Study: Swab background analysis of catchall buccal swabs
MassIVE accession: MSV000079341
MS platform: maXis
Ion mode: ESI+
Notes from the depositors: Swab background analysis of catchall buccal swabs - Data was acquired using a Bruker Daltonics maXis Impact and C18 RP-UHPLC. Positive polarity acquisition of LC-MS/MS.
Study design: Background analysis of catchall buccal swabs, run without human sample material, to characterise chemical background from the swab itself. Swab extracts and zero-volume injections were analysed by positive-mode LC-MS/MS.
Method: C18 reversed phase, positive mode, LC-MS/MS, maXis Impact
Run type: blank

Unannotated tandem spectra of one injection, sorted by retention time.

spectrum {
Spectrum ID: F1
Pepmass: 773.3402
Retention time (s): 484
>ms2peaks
(103.076 : 0.06)
(147.101 : 0.06)
(283.050 : 0.05)
(299.058 : 0.09)
(300.062 : 0.09)
(301.061 : 0.11)
(302.060 : 0.04)
(770.383 : 0.03)
(771.391 : 0.04)
(773.341 : 1.00)
}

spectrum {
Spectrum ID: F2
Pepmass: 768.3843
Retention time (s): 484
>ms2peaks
(103.076 : 0.12)
(281.051 : 0.55)
(282.051 : 0.13)
(283.049 : 0.11)
(299.062 : 1.00)
(300.064 : 0.28)
(301.060 : 0.19)
(323.101 : 0.09)
(429.274 : 0.08)
(768.390 : 0.13)
}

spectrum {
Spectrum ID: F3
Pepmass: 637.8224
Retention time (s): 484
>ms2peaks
(103.075 : 1.00)
(147.101 : 0.66)
(173.098 : 0.28)
(195.109 : 0.28)
(275.143 : 0.35)
(342.022 : 0.30)
(359.027 : 0.53)
(389.205 : 0.33)
(477.270 : 0.24)
(539.301 : 0.26)
}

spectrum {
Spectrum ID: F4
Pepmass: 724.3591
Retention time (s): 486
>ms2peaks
(103.075 : 0.09)
(147.102 : 0.06)
(281.051 : 0.43)
(282.052 : 0.12)
(283.048 : 0.06)
(299.062 : 1.00)
(300.062 : 0.27)
(301.059 : 0.24)
(724.357 : 0.15)
}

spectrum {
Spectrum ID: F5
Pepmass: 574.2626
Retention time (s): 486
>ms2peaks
(103.075 : 0.23)
(147.100 : 0.33)
(189.092 : 0.21)
(225.038 : 0.24)
(359.024 : 0.27)
(371.079 : 0.21)
(373.230 : 0.22)
(426.777 : 0.18)
(451.248 : 0.19)
(574.262 : 1.00)
}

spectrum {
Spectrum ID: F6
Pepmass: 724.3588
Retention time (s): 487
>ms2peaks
(103.075 : 0.13)
(147.101 : 0.07)
(281.051 : 0.44)
(282.051 : 0.17)
(283.047 : 0.07)
(299.061 : 1.00)
(300.063 : 0.43)
(301.060 : 0.25)
(323.094 : 0.05)
(724.358 : 0.11)
}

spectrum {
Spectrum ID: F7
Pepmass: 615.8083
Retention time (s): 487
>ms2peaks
(103.077 : 1.00)
(147.049 : 0.34)
(147.101 : 0.23)
(177.112 : 0.26)
(191.074 : 0.24)
(359.030 : 0.22)
(360.029 : 0.23)
(371.065 : 0.37)
(389.213 : 0.22)
(416.665 : 0.22)
}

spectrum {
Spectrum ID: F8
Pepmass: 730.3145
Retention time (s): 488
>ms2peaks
(104.079 : 0.07)
(172.105 : 0.10)
(177.043 : 0.06)
(268.114 : 0.07)
(271.262 : 0.06)
(371.017 : 0.06)
(727.387 : 0.09)
(728.377 : 0.07)
(728.415 : 0.08)
(730.312 : 1.00)
}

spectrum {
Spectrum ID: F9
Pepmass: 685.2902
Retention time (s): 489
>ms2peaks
(104.079 : 0.03)
(133.073 : 0.04)
(282.057 : 0.02)
(283.051 : 0.06)
(299.061 : 0.05)
(300.063 : 0.10)
(301.059 : 0.20)
(302.057 : 0.03)
(628.355 : 0.03)
(685.289 : 1.00)
}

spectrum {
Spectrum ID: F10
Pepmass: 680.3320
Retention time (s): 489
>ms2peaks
(103.075 : 0.07)
(147.102 : 0.06)
(281.050 : 0.56)
(282.053 : 0.17)
(283.049 : 0.08)
(299.061 : 1.00)
(300.063 : 0.34)
(301.060 : 0.24)
(302.059 : 0.11)
(680.333 : 0.11)
}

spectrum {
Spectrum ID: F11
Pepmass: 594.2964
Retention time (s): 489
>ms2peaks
(103.076 : 1.00)
(147.046 : 0.65)
(147.104 : 0.43)
(173.096 : 0.29)
(177.109 : 0.29)
(191.069 : 0.30)
(285.015 : 0.36)
(319.172 : 0.47)
(359.027 : 0.54)
(371.063 : 0.56)
}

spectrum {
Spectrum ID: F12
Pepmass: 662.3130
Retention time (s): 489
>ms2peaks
(103.075 : 0.38)
(177.115 : 0.17)
(281.054 : 0.46)
(283.058 : 0.24)
(299.063 : 0.90)
(300.060 : 0.20)
(359.029 : 0.17)
(371.067 : 0.18)
(539.296 : 0.16)
(662.313 : 1.00)
}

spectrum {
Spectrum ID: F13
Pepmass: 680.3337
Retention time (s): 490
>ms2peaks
(103.075 : 0.08)
(281.050 : 0.40)
(282.051 : 0.10)
(283.050 : 0.06)
(299.062 : 1.00)
(300.063 : 0.21)
(301.060 : 0.18)
(680.326 : 0.06)
}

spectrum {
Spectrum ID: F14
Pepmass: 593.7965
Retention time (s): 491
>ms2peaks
(103.077 : 1.00)
(117.091 : 0.16)
(147.047 : 0.21)
(189.093 : 0.20)
(359.029 : 0.34)
(371.067 : 0.27)
(372.066 : 0.19)
(389.214 : 0.24)
(433.238 : 0.19)
(477.262 : 0.18)
}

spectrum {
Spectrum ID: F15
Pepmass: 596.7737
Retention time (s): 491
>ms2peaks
(103.076 : 0.11)
(115.081 : 0.06)
(147.050 : 0.10)
(147.104 : 0.08)
(164.928 : 0.09)
(172.095 : 0.06)
(363.202 : 0.07)
(371.063 : 0.10)
(389.206 : 0.07)
(596.774 : 1.00)
}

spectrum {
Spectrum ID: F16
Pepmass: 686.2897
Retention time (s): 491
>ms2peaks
(102.069 : 0.30)
(172.100 : 0.22)
(268.984 : 0.31)
(285.075 : 0.24)
(286.836 : 0.29)
(359.025 : 0.31)
(362.193 : 0.25)
(417.041 : 0.25)
(684.341 : 0.38)
(686.290 : 1.00)
}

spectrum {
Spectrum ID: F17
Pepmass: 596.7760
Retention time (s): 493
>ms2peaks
(103.077 : 0.23)
(128.959 : 0.16)
(147.102 : 0.29)
(169.041 : 0.13)
(171.063 : 0.15)
(196.121 : 0.14)
(230.049 : 0.15)
(408.251 : 0.13)
(476.262 : 0.15)
(596.769 : 1.00)
}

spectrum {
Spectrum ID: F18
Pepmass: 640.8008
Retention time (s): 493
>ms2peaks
(103.075 : 0.32)
(107.971 : 0.18)
(282.050 : 0.15)
(283.047 : 0.26)
(299.060 : 0.15)
(300.064 : 0.21)
(301.061 : 0.26)
(302.058 : 0.24)
(303.062 : 0.21)
(640.800 : 1.00)
}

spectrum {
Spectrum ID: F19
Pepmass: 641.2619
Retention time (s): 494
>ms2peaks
(103.075 : 0.07)
(172.097 : 0.04)
(173.103 : 0.04)
(225.042 : 0.03)
(281.047 : 0.03)
(283.048 : 0.04)
(299.058 : 0.03)
(300.063 : 0.04)
(301.061 : 0.05)
(641.262 : 1.00)
}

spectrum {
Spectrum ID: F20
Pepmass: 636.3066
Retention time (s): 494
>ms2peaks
(103.076 : 0.13)
(133.087 : 0.09)
(281.051 : 0.61)
(282.052 : 0.16)
(299.063 : 1.00)
(300.063 : 0.30)
(301.061 : 0.24)
(359.028 : 0.09)
(362.023 : 0.08)
(519.258 : 0.08)
}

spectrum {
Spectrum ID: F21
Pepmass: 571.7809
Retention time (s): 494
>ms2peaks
(103.076 : 1.00)
(129.071 : 0.24)
(147.049 : 0.29)
(147.101 : 0.32)
(226.047 : 0.25)
(341.021 : 0.37)
(359.028 : 0.28)
(360.023 : 0.27)
(371.063 : 0.34)
(373.065 : 0.24)
}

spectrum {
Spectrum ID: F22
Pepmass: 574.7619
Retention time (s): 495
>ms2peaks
(103.075 : 0.32)
(107.969 : 0.12)
(186.111 : 0.14)
(203.236 : 0.11)
(275.145 : 0.16)
(327.225 : 0.14)
(359.027 : 0.11)
(433.245 : 0.14)
(519.255 : 0.15)
(574.761 : 1.00)
}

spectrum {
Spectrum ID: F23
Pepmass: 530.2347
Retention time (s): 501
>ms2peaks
(103.076 : 0.21)
(172.099 : 0.16)
(254.093 : 0.17)
(282.051 : 0.16)
(297.236 : 0.17)
(299.081 : 0.15)
(319.175 : 0.19)
(320.179 : 0.16)
(372.063 : 0.22)
(530.234 : 1.00)
}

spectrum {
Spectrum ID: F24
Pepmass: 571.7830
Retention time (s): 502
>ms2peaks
(103.075 : 0.87)
(147.047 : 0.64)
(147.100 : 0.60)
(164.933 : 0.73)
(172.095 : 0.62)
(254.095 : 0.56)
(359.031 : 1.00)
(361.024 : 0.71)
(389.212 : 0.64)
(451.249 : 0.59)
}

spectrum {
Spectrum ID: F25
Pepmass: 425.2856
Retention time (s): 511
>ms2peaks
(120.988 : 0.05)
(133.102 : 0.04)
(172.102 : 0.05)
(175.007 : 0.05)
(242.845 : 0.07)
(306.381 : 0.05)
(313.279 : 0.05)
(342.107 : 0.05)
(406.090 : 0.05)
(425.286 : 1.00)
}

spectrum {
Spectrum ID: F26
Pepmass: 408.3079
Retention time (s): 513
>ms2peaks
(94.026 : 0.14)
(95.035 : 0.12)
(122.061 : 0.21)
(164.104 : 0.14)
(178.121 : 0.25)
(192.140 : 0.12)
(206.151 : 0.14)
(221.171 : 0.12)
(250.178 : 1.00)
(266.171 : 0.14)
}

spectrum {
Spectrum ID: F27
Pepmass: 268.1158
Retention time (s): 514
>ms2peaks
(87.046 : 0.22)
(94.063 : 0.10)
(101.060 : 1.00)
(124.092 : 0.15)
(153.067 : 0.09)
(155.078 : 0.10)
(164.111 : 0.10)
(172.093 : 0.20)
(186.111 : 0.32)
(211.134 : 0.09)
}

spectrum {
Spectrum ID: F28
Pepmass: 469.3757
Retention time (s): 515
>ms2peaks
(82.947 : 0.13)
(103.075 : 0.21)
(104.974 : 0.12)
(150.027 : 0.10)
(172.098 : 0.18)
(287.173 : 0.25)
(294.930 : 0.10)
(368.363 : 0.11)
(376.142 : 0.10)
(469.375 : 1.00)
}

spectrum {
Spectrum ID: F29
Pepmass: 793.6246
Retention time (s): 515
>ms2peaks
(80.951 : 0.17)
(92.049 : 0.16)
(221.176 : 0.63)
(222.179 : 0.34)
(248.166 : 0.38)
(250.177 : 1.00)
(251.181 : 0.14)
(266.170 : 0.31)
(293.034 : 0.14)
(408.307 : 0.19)
}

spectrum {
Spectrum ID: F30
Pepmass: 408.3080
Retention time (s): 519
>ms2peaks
(136.073 : 0.20)
(150.089 : 0.21)
(164.105 : 0.18)
(178.120 : 0.34)
(192.137 : 0.23)
(206.150 : 0.18)
(221.175 : 0.28)
(250.178 : 1.00)
(251.180 : 0.20)
(266.175 : 0.16)
}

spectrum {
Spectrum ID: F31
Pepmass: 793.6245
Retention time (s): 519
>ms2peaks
(164.104 : 0.14)
(178.120 : 0.17)
(206.151 : 0.14)
(221.176 : 1.00)
(222.179 : 0.19)
(250.177 : 0.97)
(251.181 : 0.13)
(266.172 : 0.31)
(362.304 : 0.15)
(408.307 : 0.12)
}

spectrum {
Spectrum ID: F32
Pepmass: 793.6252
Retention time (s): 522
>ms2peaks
(178.117 : 0.14)
(221.175 : 0.43)
(238.134 : 0.15)
(249.171 : 0.15)
(250.179 : 1.00)
(406.291 : 0.19)
(406.332 : 0.30)
(444.939 : 0.14)
(504.315 : 0.14)
(671.811 : 0.14)
}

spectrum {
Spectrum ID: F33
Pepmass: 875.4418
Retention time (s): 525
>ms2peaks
(131.071 : 0.06)
(147.104 : 0.06)
(148.107 : 0.06)
(207.785 : 0.06)
(225.826 : 0.07)
(227.038 : 0.06)
(374.152 : 0.06)
(856.109 : 0.06)
(872.485 : 0.06)
(875.445 : 1.00)
}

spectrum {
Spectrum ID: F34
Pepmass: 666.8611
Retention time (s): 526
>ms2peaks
(101.051 : 0.38)
(103.074 : 1.00)
(147.047 : 0.45)
(147.101 : 0.56)
(151.086 : 0.66)
(251.049 : 0.45)
(269.140 : 0.46)
(539.329 : 0.59)
(622.034 : 0.36)
(663.801 : 0.43)
}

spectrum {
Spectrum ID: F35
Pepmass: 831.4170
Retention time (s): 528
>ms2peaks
(87.047 : 0.09)
(138.910 : 0.09)
(147.046 : 0.15)
(147.100 : 0.23)
(151.091 : 0.13)
(184.074 : 0.11)
(226.068 : 0.10)
(497.298 : 0.10)
(817.417 : 0.10)
(831.421 : 1.00)
}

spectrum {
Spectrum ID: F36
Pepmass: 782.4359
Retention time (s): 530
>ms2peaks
(103.075 : 1.00)
(147.100 : 0.55)
(225.042 : 0.89)
(226.047 : 0.27)
(237.085 : 0.49)
(249.079 : 0.30)
(281.102 : 0.26)
(313.113 : 0.30)
(780.528 : 0.27)
(782.437 : 0.34)
}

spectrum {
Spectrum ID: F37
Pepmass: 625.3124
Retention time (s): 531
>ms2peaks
(477.987 : 0.05)
(540.006 : 0.11)
(622.028 : 1.00)
(623.031 : 0.32)
(625.312 : 0.10)
}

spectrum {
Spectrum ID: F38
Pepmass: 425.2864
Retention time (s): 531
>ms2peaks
(79.052 : 0.09)
(116.075 : 0.11)
(149.020 : 0.07)
(172.101 : 0.11)
(177.014 : 0.08)
(195.142 : 0.10)
(207.135 : 0.07)
(252.005 : 0.07)
(359.206 : 0.08)
(425.285 : 1.00)
}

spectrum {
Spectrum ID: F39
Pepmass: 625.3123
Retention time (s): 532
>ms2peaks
(477.989 : 0.04)
(540.006 : 0.11)
(622.029 : 1.00)
(623.030 : 0.31)
(625.311 : 0.09)
}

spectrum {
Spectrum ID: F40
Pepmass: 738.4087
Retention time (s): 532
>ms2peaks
(103.075 : 1.00)
(147.103 : 0.36)
(207.029 : 0.39)
(225.043 : 0.93)
(227.036 : 0.31)
(235.104 : 0.30)
(237.074 : 0.28)
(295.098 : 0.39)
(297.098 : 0.30)
(738.409 : 0.49)
}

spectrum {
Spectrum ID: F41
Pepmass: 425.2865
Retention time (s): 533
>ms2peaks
(87.045 : 0.16)
(160.034 : 0.16)
(166.118 : 0.18)
(173.102 : 0.15)
(179.126 : 0.16)
(274.842 : 0.19)
(281.144 : 0.15)
(369.150 : 0.17)
(385.236 : 0.37)
(425.286 : 1.00)
}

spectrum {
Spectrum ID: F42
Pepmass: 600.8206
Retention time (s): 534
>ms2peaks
(103.075 : 1.00)
(147.104 : 0.50)
(149.047 : 0.35)
(167.057 : 0.34)
(181.074 : 0.45)
(194.077 : 0.32)
(299.063 : 1.00)
(363.198 : 0.44)
(451.248 : 0.41)
(477.258 : 0.34)
}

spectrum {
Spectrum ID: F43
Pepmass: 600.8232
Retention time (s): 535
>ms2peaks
(103.074 : 1.00)
(147.046 : 0.44)
(149.048 : 0.32)
(172.100 : 0.46)
(189.098 : 0.39)
(207.032 : 0.30)
(225.050 : 0.30)
(240.085 : 0.41)
(257.128 : 0.29)
(300.069 : 0.30)
}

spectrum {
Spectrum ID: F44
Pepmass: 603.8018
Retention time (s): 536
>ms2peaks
(103.074 : 0.14)
(104.101 : 0.07)
(167.051 : 0.08)
(257.141 : 0.09)
(299.060 : 0.09)
(300.057 : 0.08)
(361.213 : 0.07)
(405.206 : 0.08)
(554.188 : 0.08)
(603.801 : 1.00)
}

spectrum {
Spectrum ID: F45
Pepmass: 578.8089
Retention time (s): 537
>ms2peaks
(103.076 : 1.00)
(107.092 : 0.31)
(145.067 : 0.44)
(147.102 : 0.42)
(149.046 : 0.37)
(172.100 : 0.41)
(184.892 : 0.44)
(235.213 : 0.30)
(237.080 : 0.44)
(299.061 : 0.45)
}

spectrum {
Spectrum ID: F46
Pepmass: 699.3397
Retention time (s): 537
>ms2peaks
(103.073 : 0.24)
(124.085 : 0.11)
(151.082 : 0.10)
(172.098 : 0.14)
(178.116 : 0.10)
(184.887 : 0.09)
(283.279 : 0.10)
(697.252 : 0.10)
(697.403 : 0.13)
(699.337 : 1.00)
}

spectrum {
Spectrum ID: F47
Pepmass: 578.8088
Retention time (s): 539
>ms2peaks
(103.076 : 1.00)
(147.101 : 0.55)
(149.047 : 0.46)
(154.094 : 0.30)
(167.054 : 0.57)
(299.064 : 0.37)
(319.169 : 0.36)
(345.185 : 0.32)
(385.116 : 0.28)
(525.201 : 0.29)
}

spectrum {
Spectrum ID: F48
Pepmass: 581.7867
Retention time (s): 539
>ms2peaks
(103.076 : 0.20)
(107.084 : 0.09)
(147.101 : 0.10)
(167.057 : 0.10)
(231.136 : 0.09)
(335.175 : 0.09)
(362.912 : 0.10)
(553.210 : 0.10)
(579.346 : 0.09)
(581.787 : 1.00)
}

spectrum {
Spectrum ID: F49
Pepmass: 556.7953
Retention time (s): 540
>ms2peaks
(103.076 : 1.00)
(104.085 : 0.31)
(147.068 : 0.42)
(149.046 : 0.42)
(237.081 : 0.39)
(281.100 : 0.30)
(299.063 : 0.38)
(300.066 : 0.40)
(385.110 : 0.38)
(555.194 : 0.30)
}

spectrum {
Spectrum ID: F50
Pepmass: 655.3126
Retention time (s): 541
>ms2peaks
(94.032 : 0.08)
(103.074 : 0.07)
(148.056 : 0.07)
(174.883 : 0.06)
(176.993 : 0.08)
(194.074 : 0.06)
(207.029 : 0.06)
(227.134 : 0.08)
(252.119 : 0.07)
(655.314 : 1.00)
}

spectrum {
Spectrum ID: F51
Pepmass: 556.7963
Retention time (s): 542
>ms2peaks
(103.078 : 1.00)
(107.971 : 0.33)
(109.104 : 0.34)
(147.078 : 0.34)
(167.059 : 0.49)
(299.061 : 0.54)
(345.190 : 0.38)
(433.348 : 0.33)
(481.176 : 0.37)
(555.191 : 0.42)
}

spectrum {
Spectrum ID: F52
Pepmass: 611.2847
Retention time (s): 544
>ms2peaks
(103.079 : 0.16)
(111.046 : 0.08)
(129.089 : 0.08)
(162.047 : 0.07)
(164.979 : 0.07)
(175.162 : 0.09)
(207.127 : 0.08)
(219.118 : 0.08)
(433.245 : 0.10)
(611.285 : 1.00)
}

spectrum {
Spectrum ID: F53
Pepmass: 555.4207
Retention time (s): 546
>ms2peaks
(90.065 : 0.11)
(123.037 : 0.09)
(240.074 : 0.09)
(254.100 : 0.13)
(278.075 : 0.11)
(284.813 : 0.09)
(315.189 : 0.12)
(328.132 : 0.10)
(409.177 : 0.09)
(555.420 : 1.00)
}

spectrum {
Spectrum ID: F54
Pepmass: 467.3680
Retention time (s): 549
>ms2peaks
(163.115 : 0.05)
(172.099 : 0.05)
(173.079 : 0.05)
(184.892 : 0.05)
(214.251 : 0.05)
(240.090 : 0.05)
(254.103 : 0.05)
(297.949 : 0.06)
(453.184 : 0.05)
(467.368 : 1.00)
}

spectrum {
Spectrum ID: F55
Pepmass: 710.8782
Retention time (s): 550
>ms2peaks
(89.064 : 0.45)
(103.076 : 1.00)
(172.101 : 0.54)
(225.042 : 0.40)
(251.111 : 0.36)
(275.113 : 0.46)
(283.261 : 0.65)
(284.813 : 0.48)
(359.030 : 0.37)
(583.287 : 0.56)
}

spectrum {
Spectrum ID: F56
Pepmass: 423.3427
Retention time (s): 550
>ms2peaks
(86.059 : 0.09)
(103.071 : 0.09)
(142.065 : 0.10)
(168.147 : 0.10)
(172.097 : 0.29)
(174.069 : 0.09)
(221.063 : 0.09)
(307.137 : 0.09)
(421.205 : 0.12)
(423.343 : 1.00)
}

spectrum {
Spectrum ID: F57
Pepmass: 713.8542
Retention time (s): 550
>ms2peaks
(97.099 : 0.13)
(102.067 : 0.13)
(133.090 : 0.13)
(147.105 : 0.28)
(172.103 : 0.14)
(182.110 : 0.13)
(250.190 : 0.15)
(284.812 : 0.14)
(711.420 : 0.19)
(713.858 : 1.00)
}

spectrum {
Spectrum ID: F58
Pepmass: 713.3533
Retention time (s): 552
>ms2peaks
(103.076 : 0.13)
(133.085 : 0.14)
(147.102 : 0.12)
(205.111 : 0.09)
(254.099 : 0.14)
(280.188 : 0.10)
(296.089 : 0.09)
(363.198 : 0.11)
(711.428 : 0.17)
(713.356 : 1.00)
}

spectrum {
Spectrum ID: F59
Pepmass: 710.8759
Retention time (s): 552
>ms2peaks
(80.055 : 0.30)
(103.076 : 1.00)
(124.085 : 0.39)
(130.075 : 0.30)
(147.049 : 0.33)
(192.980 : 0.32)
(285.009 : 0.44)
(309.280 : 0.59)
(699.064 : 0.36)
(707.839 : 0.32)
}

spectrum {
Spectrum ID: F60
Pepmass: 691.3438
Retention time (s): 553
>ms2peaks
(103.075 : 0.19)
(124.085 : 0.12)
(147.102 : 0.11)
(183.115 : 0.13)
(184.886 : 0.11)
(207.091 : 0.11)
(284.814 : 0.12)
(627.308 : 0.11)
(689.478 : 0.13)
(691.341 : 1.00)
}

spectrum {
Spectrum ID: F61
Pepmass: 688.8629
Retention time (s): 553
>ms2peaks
(103.075 : 1.00)
(117.093 : 0.34)
(168.106 : 0.33)
(207.791 : 0.31)
(237.078 : 0.32)
(299.056 : 0.34)
(307.705 : 0.33)
(364.197 : 0.36)
(372.066 : 0.38)
(687.279 : 0.34)
}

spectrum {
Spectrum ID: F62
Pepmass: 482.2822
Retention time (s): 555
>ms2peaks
(105.070 : 1.00)
(172.097 : 0.13)
(194.095 : 0.11)
(254.104 : 0.18)
(284.140 : 0.20)
(303.169 : 0.10)
(362.187 : 0.25)
(377.211 : 0.17)
(378.222 : 0.15)
(482.286 : 0.17)
}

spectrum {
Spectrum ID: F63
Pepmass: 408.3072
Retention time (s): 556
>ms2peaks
(136.076 : 0.27)
(178.119 : 0.19)
(187.146 : 0.21)
(192.134 : 0.33)
(206.155 : 0.20)
(214.253 : 0.22)
(220.172 : 0.22)
(221.175 : 0.41)
(242.288 : 0.29)
(250.177 : 1.00)
}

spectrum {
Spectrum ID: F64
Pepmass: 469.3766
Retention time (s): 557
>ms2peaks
(101.059 : 0.14)
(103.073 : 0.15)
(172.098 : 0.32)
(184.891 : 0.16)
(229.200 : 0.16)
(254.099 : 0.23)
(287.176 : 0.32)
(466.537 : 0.22)
(467.534 : 0.35)
(469.376 : 1.00)
}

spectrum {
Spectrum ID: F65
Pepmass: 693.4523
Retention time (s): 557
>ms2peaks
(147.046 : 0.11)
(211.095 : 0.21)
(227.128 : 0.14)
(285.813 : 0.10)
(342.778 : 0.08)
(437.215 : 0.14)
(505.350 : 0.13)
(691.343 : 0.41)
(691.844 : 0.35)
(693.451 : 1.00)
}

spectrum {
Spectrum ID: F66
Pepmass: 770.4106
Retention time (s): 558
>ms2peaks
(103.075 : 1.00)
(147.101 : 0.45)
(151.086 : 0.48)
(173.100 : 0.49)
(189.091 : 0.30)
(190.118 : 0.35)
(263.114 : 0.32)
(267.089 : 0.32)
(355.067 : 0.37)
(389.219 : 0.27)
}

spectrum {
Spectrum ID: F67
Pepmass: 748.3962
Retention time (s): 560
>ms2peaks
(103.076 : 1.00)
(117.095 : 0.17)
(147.102 : 0.45)
(151.087 : 0.37)
(173.099 : 0.36)
(225.044 : 0.20)
(309.278 : 0.22)
(355.067 : 0.21)
(356.079 : 0.18)
(389.218 : 0.20)
}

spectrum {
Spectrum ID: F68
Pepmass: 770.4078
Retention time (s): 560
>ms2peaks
(103.075 : 0.82)
(104.081 : 0.53)
(133.087 : 0.46)
(147.050 : 0.43)
(147.101 : 0.64)
(151.083 : 1.00)
(173.100 : 0.85)
(268.104 : 0.42)
(767.362 : 0.50)
(768.366 : 0.42)
}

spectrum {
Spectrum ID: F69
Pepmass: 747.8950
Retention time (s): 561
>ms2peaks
(103.077 : 1.00)
(147.047 : 0.59)
(147.100 : 0.70)
(151.084 : 0.67)
(173.099 : 0.50)
(177.111 : 0.37)
(237.074 : 0.62)
(251.055 : 0.46)
(309.276 : 0.65)
(539.300 : 0.39)
}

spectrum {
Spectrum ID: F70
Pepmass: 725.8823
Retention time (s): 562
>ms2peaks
(103.076 : 1.00)
(129.070 : 0.48)
(147.048 : 0.64)
(147.101 : 0.56)
(151.087 : 0.65)
(217.124 : 0.44)
(235.097 : 0.32)
(355.071 : 0.54)
(723.502 : 0.41)
(723.995 : 0.39)
}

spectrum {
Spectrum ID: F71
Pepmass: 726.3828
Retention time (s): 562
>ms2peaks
(101.043 : 0.14)
(103.075 : 1.00)
(129.071 : 0.14)
(147.047 : 0.24)
(147.103 : 0.29)
(149.045 : 0.11)
(151.084 : 0.14)
(173.096 : 0.33)
(723.490 : 0.11)
(723.987 : 0.17)
}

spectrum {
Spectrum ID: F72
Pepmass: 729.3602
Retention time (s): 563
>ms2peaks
(103.076 : 0.29)
(147.101 : 0.15)
(148.104 : 0.06)
(149.048 : 0.07)
(151.086 : 0.15)
(191.077 : 0.07)
(345.191 : 0.07)
(451.256 : 0.07)
(727.394 : 0.06)
(729.360 : 1.00)
}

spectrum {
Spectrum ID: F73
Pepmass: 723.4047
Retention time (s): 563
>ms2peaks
(103.075 : 1.00)
(147.047 : 0.34)
(147.102 : 0.49)
(151.083 : 0.20)
(189.094 : 0.19)
(191.128 : 0.17)
(225.046 : 0.17)
(355.069 : 0.26)
(399.091 : 0.14)
(451.248 : 0.19)
}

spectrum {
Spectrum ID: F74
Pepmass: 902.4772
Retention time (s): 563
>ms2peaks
(103.076 : 1.00)
(115.073 : 0.25)
(147.047 : 0.42)
(147.102 : 0.47)
(159.100 : 0.25)
(177.113 : 0.31)
(189.099 : 0.32)
(237.079 : 0.25)
(254.096 : 0.26)
(355.064 : 0.31)
}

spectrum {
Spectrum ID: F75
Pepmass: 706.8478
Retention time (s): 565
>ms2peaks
(103.075 : 0.23)
(147.049 : 0.04)
(147.101 : 0.10)
(149.045 : 0.05)
(151.088 : 0.07)
(173.097 : 0.06)
(195.110 : 0.05)
(232.119 : 0.04)
(237.079 : 0.06)
(706.845 : 1.00)
}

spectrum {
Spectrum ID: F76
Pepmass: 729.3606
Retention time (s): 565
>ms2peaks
(103.075 : 0.31)
(149.051 : 0.08)
(195.112 : 0.07)
(231.120 : 0.06)
(275.141 : 0.07)
(309.276 : 0.07)
(345.189 : 0.08)
(539.299 : 0.09)
(547.742 : 0.06)
(729.361 : 1.00)
}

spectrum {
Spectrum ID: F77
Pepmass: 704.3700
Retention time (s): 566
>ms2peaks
(103.075 : 1.00)
(104.081 : 0.23)
(147.102 : 0.50)
(189.092 : 0.17)
(191.072 : 0.17)
(191.126 : 0.18)
(195.113 : 0.19)
(300.063 : 0.16)
(355.068 : 0.19)
(704.369 : 0.16)
}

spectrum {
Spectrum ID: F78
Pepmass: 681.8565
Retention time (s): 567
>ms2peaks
(89.062 : 0.22)
(103.075 : 1.00)
(147.046 : 0.56)
(147.101 : 0.83)
(149.045 : 0.30)
(151.086 : 0.40)
(163.061 : 0.20)
(173.099 : 0.23)
(195.111 : 0.29)
(299.062 : 0.21)
}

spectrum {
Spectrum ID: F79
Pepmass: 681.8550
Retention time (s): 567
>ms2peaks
(103.075 : 1.00)
(147.047 : 0.37)
(147.101 : 0.53)
(149.043 : 0.24)
(151.084 : 0.48)
(195.047 : 0.21)
(217.124 : 0.27)
(281.046 : 0.19)
(355.071 : 0.26)
(356.077 : 0.28)
}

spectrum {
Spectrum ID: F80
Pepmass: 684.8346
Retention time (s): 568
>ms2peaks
(103.076 : 0.15)
(151.082 : 0.06)
(159.106 : 0.03)
(167.055 : 0.04)
(403.171 : 0.04)
(521.288 : 0.03)
(597.308 : 0.03)
(627.301 : 0.04)
(671.321 : 0.03)
(684.835 : 1.00)
}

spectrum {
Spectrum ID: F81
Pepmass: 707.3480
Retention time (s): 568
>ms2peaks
(103.077 : 0.36)
(129.073 : 0.08)
(147.052 : 0.08)
(147.101 : 0.13)
(173.096 : 0.09)
(191.075 : 0.09)
(232.118 : 0.09)
(243.118 : 0.08)
(275.145 : 0.10)
(707.344 : 1.00)
}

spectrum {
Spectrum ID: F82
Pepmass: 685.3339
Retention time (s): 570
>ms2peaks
(103.075 : 0.14)
(129.072 : 0.07)
(147.044 : 0.06)
(147.101 : 0.06)
(149.045 : 0.08)
(191.127 : 0.08)
(407.228 : 0.09)
(451.252 : 0.08)
(452.257 : 0.05)
(685.335 : 1.00)
}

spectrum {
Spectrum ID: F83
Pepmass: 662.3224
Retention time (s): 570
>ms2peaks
(103.075 : 0.11)
(147.062 : 0.04)
(147.101 : 0.06)
(149.046 : 0.10)
(151.081 : 0.05)
(246.130 : 0.05)
(281.055 : 0.05)
(299.059 : 0.05)
(375.195 : 0.05)
(662.319 : 1.00)
}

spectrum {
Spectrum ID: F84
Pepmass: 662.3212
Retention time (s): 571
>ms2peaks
(103.076 : 0.22)
(147.101 : 0.03)
(149.045 : 0.03)
(151.085 : 0.03)
(167.057 : 0.05)
(173.095 : 0.06)
(356.069 : 0.03)
(375.199 : 0.04)
(627.305 : 0.04)
(662.320 : 1.00)
}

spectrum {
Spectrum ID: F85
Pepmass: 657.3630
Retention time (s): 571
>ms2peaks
(103.075 : 1.00)
(147.048 : 0.28)
(147.103 : 0.34)
(149.045 : 0.33)
(151.083 : 0.19)
(173.098 : 0.28)
(221.084 : 0.16)
(285.004 : 0.15)
(299.060 : 0.21)
(355.071 : 0.28)
}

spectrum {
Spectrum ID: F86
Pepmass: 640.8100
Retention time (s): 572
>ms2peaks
(103.075 : 0.17)
(147.103 : 0.09)
(149.047 : 0.08)
(173.093 : 0.04)
(221.084 : 0.06)
(239.095 : 0.05)
(363.201 : 0.04)
(467.097 : 0.04)
(599.211 : 0.04)
(640.810 : 1.00)
}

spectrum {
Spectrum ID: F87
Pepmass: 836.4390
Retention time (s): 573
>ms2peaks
(103.075 : 0.83)
(104.077 : 0.21)
(147.102 : 1.00)
(195.109 : 0.15)
(207.083 : 0.16)
(237.081 : 0.15)
(300.062 : 0.15)
(407.222 : 0.18)
(715.349 : 0.16)
(836.450 : 0.19)
}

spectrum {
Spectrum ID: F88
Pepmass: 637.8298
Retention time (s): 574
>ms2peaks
(103.075 : 1.00)
(104.078 : 0.17)
(147.048 : 0.30)
(147.103 : 0.20)
(149.044 : 0.27)
(151.085 : 0.20)
(167.054 : 0.22)
(225.041 : 0.17)
(355.073 : 0.18)
(363.197 : 0.16)
}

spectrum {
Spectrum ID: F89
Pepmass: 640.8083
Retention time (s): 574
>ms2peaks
(103.075 : 0.06)
(149.043 : 0.04)
(151.084 : 0.05)
(239.094 : 0.05)
(299.059 : 0.03)
(345.185 : 0.05)
(355.063 : 0.04)
(363.195 : 0.04)
(509.250 : 0.03)
(640.808 : 1.00)
}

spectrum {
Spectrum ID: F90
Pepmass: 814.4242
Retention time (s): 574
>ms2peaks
(103.076 : 1.00)
(104.080 : 0.17)
(147.047 : 0.35)
(147.101 : 0.42)
(149.046 : 0.17)
(225.039 : 0.16)
(281.053 : 0.16)
(369.122 : 0.15)
(641.336 : 0.15)
(814.422 : 0.17)
}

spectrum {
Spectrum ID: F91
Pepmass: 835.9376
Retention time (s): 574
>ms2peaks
(103.075 : 1.00)
(147.048 : 0.20)
(147.101 : 0.44)
(237.079 : 0.16)
(299.060 : 0.22)
(319.170 : 0.16)
(355.068 : 0.18)
(495.268 : 0.18)
(833.378 : 0.32)
(834.376 : 0.22)
}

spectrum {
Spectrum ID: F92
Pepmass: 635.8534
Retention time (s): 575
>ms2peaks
(103.076 : 1.00)
(147.049 : 0.32)
(149.044 : 0.50)
(167.053 : 0.31)
(225.040 : 0.28)
(237.080 : 0.28)
(281.049 : 0.47)
(299.060 : 0.41)
(355.070 : 0.54)
(356.071 : 0.27)
}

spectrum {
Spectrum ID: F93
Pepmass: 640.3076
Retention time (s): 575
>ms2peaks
(89.060 : 0.05)
(103.075 : 0.11)
(147.103 : 0.08)
(149.046 : 0.07)
(167.056 : 0.05)
(239.097 : 0.05)
(319.173 : 0.05)
(521.292 : 0.04)
(553.187 : 0.04)
(640.307 : 1.00)
}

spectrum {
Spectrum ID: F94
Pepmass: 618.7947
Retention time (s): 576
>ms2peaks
(351.957 : 0.11)
(393.970 : 0.21)
(413.974 : 0.14)
(415.974 : 0.14)
(455.985 : 0.15)
(475.993 : 0.16)
(477.989 : 0.29)
(540.005 : 0.74)
(558.016 : 0.34)
(618.795 : 1.00)
}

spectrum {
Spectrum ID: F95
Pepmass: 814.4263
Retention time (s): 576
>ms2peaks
(103.075 : 1.00)
(104.078 : 0.23)
(147.104 : 0.41)
(149.047 : 0.15)
(163.059 : 0.15)
(238.082 : 0.17)
(249.080 : 0.16)
(251.062 : 0.17)
(299.061 : 0.18)
(627.308 : 0.18)
}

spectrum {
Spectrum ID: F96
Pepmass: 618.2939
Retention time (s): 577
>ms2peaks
(103.076 : 0.13)
(289.941 : 0.11)
(331.953 : 0.11)
(393.971 : 0.16)
(455.985 : 0.12)
(475.988 : 0.12)
(477.987 : 0.23)
(540.004 : 0.61)
(558.014 : 0.20)
(618.294 : 1.00)
}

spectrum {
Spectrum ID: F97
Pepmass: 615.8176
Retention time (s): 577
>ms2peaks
(103.076 : 1.00)
(147.048 : 0.29)
(147.064 : 0.41)
(147.103 : 0.38)
(149.045 : 0.52)
(167.054 : 0.30)
(210.111 : 0.20)
(225.042 : 0.20)
(345.183 : 0.27)
(355.068 : 0.23)
}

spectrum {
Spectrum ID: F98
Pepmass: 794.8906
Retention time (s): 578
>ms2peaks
(103.075 : 0.11)
(104.078 : 0.05)
(147.047 : 0.06)
(147.102 : 0.10)
(207.088 : 0.05)
(355.062 : 0.04)
(452.244 : 0.04)
(671.332 : 0.05)
(792.416 : 0.07)
(794.889 : 1.00)
}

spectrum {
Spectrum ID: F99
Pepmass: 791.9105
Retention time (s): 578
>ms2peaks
(103.076 : 1.00)
(147.046 : 0.17)
(147.100 : 0.56)
(233.183 : 0.18)
(237.076 : 0.25)
(251.111 : 0.33)
(363.198 : 0.15)
(495.223 : 0.15)
(789.295 : 0.17)
(790.362 : 0.17)
}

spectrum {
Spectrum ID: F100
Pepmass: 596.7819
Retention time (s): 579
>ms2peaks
(103.075 : 0.21)
(148.062 : 0.05)
(149.045 : 0.11)
(167.056 : 0.12)
(176.065 : 0.05)
(221.082 : 0.05)
(319.170 : 0.06)
(345.184 : 0.06)
(389.213 : 0.05)
(596.781 : 1.00)
}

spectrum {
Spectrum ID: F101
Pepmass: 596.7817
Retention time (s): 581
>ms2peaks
(103.075 : 0.14)
(147.065 : 0.05)
(149.044 : 0.09)
(150.045 : 0.07)
(239.095 : 0.07)
(243.116 : 0.05)
(285.005 : 0.05)
(319.166 : 0.06)
(355.063 : 0.05)
(596.782 : 1.00)
}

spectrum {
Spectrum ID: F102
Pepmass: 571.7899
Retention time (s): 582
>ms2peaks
(103.077 : 1.00)
(147.046 : 0.51)
(147.099 : 0.43)
(149.043 : 0.83)
(167.055 : 0.64)
(195.055 : 0.38)
(239.098 : 0.54)
(355.064 : 0.42)
(553.208 : 0.38)
(556.199 : 0.50)
}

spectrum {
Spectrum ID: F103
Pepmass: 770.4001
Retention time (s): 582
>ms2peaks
(103.076 : 1.00)
(117.090 : 0.40)
(147.048 : 0.84)
(147.102 : 0.97)
(173.095 : 0.44)
(225.039 : 0.55)
(254.101 : 0.42)
(299.057 : 0.46)
(319.173 : 0.45)
(770.399 : 0.40)
}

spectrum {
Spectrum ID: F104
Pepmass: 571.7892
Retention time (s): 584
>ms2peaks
(103.075 : 1.00)
(124.086 : 0.39)
(125.088 : 0.41)
(191.073 : 0.51)
(225.040 : 0.40)
(237.079 : 0.73)
(355.074 : 0.40)
(363.191 : 0.73)
(553.203 : 0.37)
(569.225 : 0.44)
}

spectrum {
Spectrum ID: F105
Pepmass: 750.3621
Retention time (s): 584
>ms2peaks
(103.075 : 0.11)
(147.101 : 0.11)
(183.105 : 0.06)
(226.041 : 0.05)
(233.174 : 0.05)
(237.082 : 0.10)
(254.100 : 0.07)
(265.078 : 0.06)
(309.277 : 0.06)
(750.365 : 1.00)
}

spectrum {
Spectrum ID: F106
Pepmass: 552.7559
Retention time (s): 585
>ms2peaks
(103.075 : 0.22)
(109.076 : 0.12)
(147.068 : 0.12)
(167.053 : 0.15)
(172.099 : 0.11)
(299.055 : 0.10)
(361.024 : 0.11)
(433.265 : 0.12)
(550.633 : 0.13)
(552.753 : 1.00)
}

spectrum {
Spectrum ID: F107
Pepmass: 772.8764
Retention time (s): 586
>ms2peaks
(103.076 : 0.18)
(124.082 : 0.07)
(147.103 : 0.07)
(148.050 : 0.07)
(172.097 : 0.08)
(173.118 : 0.09)
(286.876 : 0.08)
(407.223 : 0.07)
(408.762 : 0.07)
(772.878 : 1.00)
}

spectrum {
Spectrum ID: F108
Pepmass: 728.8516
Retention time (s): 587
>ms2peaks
(103.075 : 0.17)
(147.103 : 0.08)
(149.047 : 0.04)
(275.140 : 0.05)
(300.064 : 0.04)
(309.279 : 0.08)
(325.084 : 0.04)
(441.000 : 0.04)
(583.266 : 0.05)
(728.849 : 1.00)
}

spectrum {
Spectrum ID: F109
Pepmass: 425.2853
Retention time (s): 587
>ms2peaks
(87.046 : 0.11)
(111.079 : 0.08)
(147.104 : 0.09)
(172.093 : 0.13)
(184.887 : 0.12)
(226.950 : 0.08)
(245.090 : 0.07)
(255.106 : 0.10)
(258.113 : 0.09)
(425.285 : 1.00)
}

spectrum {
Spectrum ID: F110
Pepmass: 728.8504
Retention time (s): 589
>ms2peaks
(103.075 : 0.19)
(147.103 : 0.07)
(159.089 : 0.07)
(193.113 : 0.07)
(233.177 : 0.07)
(241.147 : 0.08)
(451.250 : 0.07)
(509.251 : 0.07)
(597.343 : 0.07)
(728.850 : 1.00)
}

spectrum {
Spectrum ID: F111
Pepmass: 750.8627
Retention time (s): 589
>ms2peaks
(103.075 : 0.38)
(116.062 : 0.11)
(146.093 : 0.11)
(147.046 : 0.12)
(163.058 : 0.11)
(254.099 : 0.11)
(261.134 : 0.11)
(309.272 : 0.12)
(407.216 : 0.11)
(750.863 : 1.00)
}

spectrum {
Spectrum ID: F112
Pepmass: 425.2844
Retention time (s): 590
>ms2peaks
(87.937 : 0.08)
(109.103 : 0.09)
(147.065 : 0.08)
(172.098 : 0.16)
(184.884 : 0.09)
(189.002 : 0.09)
(224.158 : 0.08)
(341.081 : 0.08)
(354.159 : 0.08)
(425.285 : 1.00)
}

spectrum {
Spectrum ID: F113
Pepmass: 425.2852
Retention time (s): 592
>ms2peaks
(87.046 : 0.11)
(121.106 : 0.10)
(168.893 : 0.09)
(172.097 : 0.15)
(191.006 : 0.09)
(207.135 : 0.09)
(255.099 : 0.10)
(284.294 : 0.09)
(287.159 : 0.10)
(425.286 : 1.00)
}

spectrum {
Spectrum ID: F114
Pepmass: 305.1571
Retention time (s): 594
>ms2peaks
(107.053 : 0.11)
(119.050 : 0.11)
(122.099 : 0.09)
(149.077 : 0.10)
(233.126 : 0.08)
(239.030 : 0.11)
(247.152 : 0.08)
(276.201 : 0.08)
(303.142 : 0.10)
(305.154 : 1.00)
}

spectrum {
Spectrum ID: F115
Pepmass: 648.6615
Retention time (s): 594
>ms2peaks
(103.077 : 1.00)
(147.099 : 0.50)
(149.052 : 0.45)
(189.094 : 0.57)
(191.130 : 0.47)
(254.100 : 0.45)
(387.341 : 0.86)
(388.338 : 0.41)
(539.306 : 0.51)
(626.799 : 0.53)
}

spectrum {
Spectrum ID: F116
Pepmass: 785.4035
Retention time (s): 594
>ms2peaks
(103.075 : 1.00)
(133.087 : 0.19)
(147.101 : 0.41)
(151.082 : 0.26)
(173.100 : 0.19)
(217.132 : 0.21)
(239.096 : 0.18)
(745.344 : 0.17)
(783.046 : 0.19)
(785.406 : 0.24)
}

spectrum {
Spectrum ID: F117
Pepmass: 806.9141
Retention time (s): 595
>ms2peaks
(103.075 : 1.00)
(104.079 : 0.63)
(147.100 : 0.61)
(151.084 : 0.61)
(173.097 : 0.46)
(191.076 : 0.52)
(191.131 : 0.45)
(232.119 : 0.37)
(753.025 : 0.40)
(753.367 : 0.58)
}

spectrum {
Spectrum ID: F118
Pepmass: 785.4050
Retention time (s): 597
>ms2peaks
(103.076 : 1.00)
(133.088 : 0.47)
(147.102 : 0.63)
(151.084 : 0.86)
(159.107 : 0.34)
(173.101 : 0.50)
(235.149 : 0.32)
(477.272 : 0.32)
(539.306 : 0.41)
(782.377 : 0.37)
}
